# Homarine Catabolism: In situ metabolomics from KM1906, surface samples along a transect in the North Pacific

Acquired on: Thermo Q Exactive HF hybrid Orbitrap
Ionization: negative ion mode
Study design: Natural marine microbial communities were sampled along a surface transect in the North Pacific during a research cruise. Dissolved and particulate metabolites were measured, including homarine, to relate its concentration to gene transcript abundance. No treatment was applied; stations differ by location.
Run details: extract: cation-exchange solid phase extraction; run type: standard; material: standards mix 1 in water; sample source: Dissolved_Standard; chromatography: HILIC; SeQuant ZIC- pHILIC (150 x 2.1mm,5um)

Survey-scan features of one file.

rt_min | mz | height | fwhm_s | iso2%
5.61 | 206.046 | 6.3e4 | 11 | -
5.63 | 146.024 | 6.2e4 | 17 | -
5.64 | 215.083 | 5.7e4 | 9 | -
5.66 | 134.972 | 5.4e4 | 11 | -
5.67 | 132.056 | 2.4e5 | 6 | -
5.67 | 235.122 | 2.1e5 | 116 | -
5.67 | 82.029 | 1.8e5 | 5 | -
5.67 | 212.240 | 1.8e5 | 8 | -
5.67 | 134.035 | 1.6e5 | 18 | -
5.67 | 150.066 | 1.1e5 | 16 | -
5.67 | 95.024 | 8.7e4 | 6 | -
5.67 | 168.050 | 7.0e4 | 35 | -
5.69 | 169.098 | 8.6e4 | 16 | -
5.69 | 62.970 | 6.3e4 | 6 | -
5.69 | 228.932 | 5.2e4 | 10 | -
5.70 | 157.011 | 8.8e4 | 64 | -
5.70 | 61.970 | 7.0e4 | 5 | -
5.70 | 155.946 | 4.9e4 | 7 | -
5.72 | 87.044 | 2.5e5 | 24 | -
5.72 | 227.202 | 9.3e4 | 32 | -
5.73 | 170.996 | 7.4e4 | 11 | -
5.73 | 63.961 | 7.0e4 | 26 | -
5.75 | 120.056 | 1.2e5 | 8 | -
5.75 | 310.902 | 6.8e4 | 17 | -
5.76 | 298.914 | 5.9e4 | 8 | -
5.76 | 124.001 | 5.6e4 | 9 | -
5.78 | 336.328 | 1.4e5 | 54 | -
5.80 | 362.108 | 9.6e4 | 44 | -
5.80 | 249.970 | 7.7e4 | 17 | -
5.80 | 283.630 | 7.3e4 | 34 | -
5.80 | 118.040 | 5.0e4 | 8 | -
5.83 | 234.932 | 6.8e4 | 11 | -
5.83 | 215.083 | 6.0e4 | 9 | -
5.84 | 227.048 | 8.4e4 | 28 | -
5.84 | 204.088 | 8.1e4 | 51 | -
5.84 | 238.128 | 5.9e4 | 14 | -
5.86 | 114.933 | 7.2e4 | 46 | -
5.86 | 117.018 | 6.1e4 | 37 | -
5.87 | 61.115 | 1.8e5 | 36 | -
5.89 | 146.024 | 4.5e4 | 8 | -
5.90 | 204.064 | 6.8e4 | 24 | -
5.90 | 77.968 | 6.2e4 | 16 | -
5.90 | 164.035 | 5.5e4 | 5 | -
5.92 | 137.940 | 1.6e5 | 47 | -
5.92 | 338.037 | 1.6e5 | 34 | -
5.92 | 166.957 | 6.8e4 | 15 | -
5.93 | 212.133 | 1.2e5 | 14 | -
5.93 | 134.972 | 5.8e4 | 7 | -
5.93 | 129.055 | 5.1e4 | 34 | -
5.95 | 99.019 | 5.3e4 | 6 | -
5.95 | 123.975 | 4.4e4 | 12 | -
5.96 | 132.056 | 2.3e5 | 4 | -
5.96 | 91.029 | 2.1e5 | 5 | -
5.96 | 82.040 | 2.0e5 | 6 | -
5.96 | 92.024 | 1.4e5 | 3 | -
5.96 | 82.029 | 1.3e5 | 14 | -
5.96 | 134.035 | 9.3e4 | 16 | -
5.96 | 98.024 | 7.6e4 | 33 | -
5.96 | 227.051 | 6.6e4 | 9 | -
5.96 | 151.039 | 5.1e4 | 10 | -
5.98 | 206.163 | 7.1e4 | 29 | -
6.01 | 61.001 | 2.9e5 | 15 | -
6.01 | 172.134 | 7.4e4 | 33 | -
6.02 | 272.884 | 5.1e4 | 36 | -
6.04 | 109.941 | 7.8e4 | 48 | -
6.05 | 313.931 | 7.2e4 | 11 | -
6.07 | 107.035 | 2.9e5 | 4 | -
6.07 | 212.235 | 2.1e5 | 10 | -
6.07 | 145.051 | 1.5e5 | 14 | -
6.07 | 212.241 | 1.3e5 | 7 | -
6.07 | 169.098 | 7.7e4 | 21 | -
6.07 | 61.970 | 6.9e4 | 6 | -
6.07 | 215.082 | 5.5e4 | 8 | -
6.07 | 188.093 | 5.3e4 | 9 | -
6.08 | 278.125 | 1.2e5 | 42 | -
6.08 | 147.044 | 9.5e4 | 34 | -
6.08 | 160.097 | 8.1e4 | 37 | -
6.08 | 219.175 | 5.1e4 | 9 | -
6.08 | 155.946 | 4.4e4 | 12 | -
6.10 | 146.097 | 6.8e4 | 4 | -
6.10 | 72.992 | 4.4e4 | 6 | -
6.11 | 135.970 | 9.7e4 | 37 | -
6.11 | 61.037 | 7.7e4 | 22 | -
6.13 | 165.074 | 2.2e5 | 37 | -
6.13 | 216.124 | 9.7e4 | 50 | -
6.13 | 78.966 | 5.8e4 | 41 | -
6.14 | 107.035 | 2.9e5 | 6 | -
6.14 | 91.029 | 2.1e5 | 5 | -
6.14 | 293.176 | 1.3e5 | 50 | -
6.14 | 120.056 | 1.2e5 | 8 | -
6.18 | 212.132 | 1.3e5 | 20 | -
6.19 | 221.154 | 1.0e5 | 67 | -
6.21 | 61.036 | 7.0e4 | 32 | -
6.21 | 459.328 | 5.9e4 | 12 | -
6.21 | 146.024 | 5.5e4 | 11 | -
6.22 | 112.985 | 6.2e4 | 25 | -
6.22 | 215.083 | 5.8e4 | 6 | -
6.24 | 85.028 | 1.9e5 | 275 | -
6.25 | 206.163 | 6.0e4 | 16 | -
6.25 | 117.018 | 4.9e4 | 16 | -
